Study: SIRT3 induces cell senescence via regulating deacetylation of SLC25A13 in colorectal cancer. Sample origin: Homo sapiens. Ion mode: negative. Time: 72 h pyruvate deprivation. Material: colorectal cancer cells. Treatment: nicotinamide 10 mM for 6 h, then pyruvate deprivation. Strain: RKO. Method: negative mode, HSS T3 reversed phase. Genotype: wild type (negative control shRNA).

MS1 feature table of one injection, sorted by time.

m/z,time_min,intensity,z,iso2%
512.758,0.94,1.5e6,-,-
289.032,0.94,1.4e6,-,-
138.913,0.94,1.3e6,-,-
254.901,0.94,1.3e6,-,-
98.972,0.94,1.3e6,-,-
292.922,0.94,1.2e6,-,-
468.776,0.94,1.1e6,-,-
350.815,0.94,1.0e6,-,-
534.740,0.94,9.6e5,-,-
308.915,0.94,9.2e5,-,-
352.860,0.94,9.2e5,-,-
296.868,0.94,8.8e5,-,-
572.761,0.94,8.5e5,-,-
142.973,0.94,8.4e5,-,-
570.716,0.94,7.8e5,-,-
532.839,0.94,7.5e5,-,-
554.821,0.94,7.4e5,-,-
576.802,0.94,7.2e5,-,-
318.875,0.94,7.0e5,-,-
278.857,0.94,6.6e5,-,-
476.956,0.94,6.3e5,-,-
594.742,0.94,6.1e5,-,-
376.935,0.94,6.1e5,-,-
630.719,0.94,4.8e5,-,-
158.924,0.94,4.2e5,-,-
82.952,0.95,2.1e6,-,-
330.058,0.95,1.7e6,-,-
286.933,0.95,1.2e6,-,-
318.977,0.95,8.6e5,-,-
257.056,0.95,8.0e5,-,-
84.949,0.95,7.3e5,-,-
348.969,0.95,5.6e5,-,-
438.016,0.95,4.9e5,-,-
234.014,0.96,2.1e6,-,-
296.014,0.96,1.8e6,-,-
346.070,0.96,1.6e6,-,-
286.069,0.96,1.3e6,-,-
376.016,0.96,8.2e5,-,-
220.081,0.96,7.9e5,-,-
306.040,0.96,7.4e5,-,-
375.954,0.96,2.8e5,-,-
347.073,0.98,2.0e6,-,-
274.032,0.98,1.3e6,-,-
179.054,0.98,1.2e6,-,-
277.103,0.98,1.1e6,-,-
158.845,0.98,9.2e5,-,-
119.033,0.98,7.1e5,-,-
229.047,0.98,5.4e5,-,-
303.937,0.98,4.8e5,-,-
655.106,0.99,2.0e6,-,-
354.103,0.99,1.5e6,-,-
307.978,0.99,1.4e6,-,-
347.996,0.99,1.3e6,-,-
245.978,0.99,1.2e6,-,-
405.955,0.99,1.1e6,-,-
281.955,0.99,1.1e6,-,-
285.997,0.99,1.1e6,-,-
283.952,0.99,8.7e5,-,-
312.048,0.99,7.8e5,-,-
345.952,0.99,7.6e5,-,-
102.018,0.99,6.6e5,-,-
258.037,0.99,6.5e5,-,-
601.006,0.99,6.3e5,-,-
164.973,0.99,4.7e5,-,-
391.015,0.99,4.2e5,-,-
116.033,1.01,2.0e6,-,-
743.970,1.01,1.8e6,-,-
824.007,1.01,1.4e6,-,-
845.988,1.01,1.3e6,-,-
805.969,1.01,1.3e6,-,-
745.968,1.01,1.0e6,-,-
403.911,1.01,8.3e5,-,-
98.023,1.01,8.1e5,-,-
224.977,1.01,7.9e5,-,-
173.055,1.01,4.9e5,-,-
166.831,1.01,3.8e5,-,-
147.047,1.02,1.2e6,-,-
82.970,1.02,1.2e6,-,-
256.995,1.02,9.3e5,-,-
372.930,1.02,7.3e5,-,-
270.912,1.02,4.9e5,-,-
385.962,1.02,3.1e5,-,-
78.917,1.02,2.9e5,-,-
334.006,1.02,2.6e5,-,-
238.047,1.02,2.3e5,-,-
274.954,1.03,8.5e5,-,-
232.901,1.03,8.0e5,-,-
452.755,1.03,6.9e5,-,-
192.968,1.03,6.7e5,-,-
280.873,1.03,6.3e5,-,-
332.912,1.03,5.8e5,-,-
261.962,1.03,5.4e5,-,-
350.784,1.03,5.3e5,-,-
379.928,1.03,5.3e5,-,-
228.964,1.03,4.9e5,-,-
324.761,1.03,4.9e5,-,-
408.774,1.03,4.3e5,-,-
263.959,1.03,4.1e5,-,-
222.914,1.03,4.1e5,-,-
350.948,1.03,4.0e5,-,-
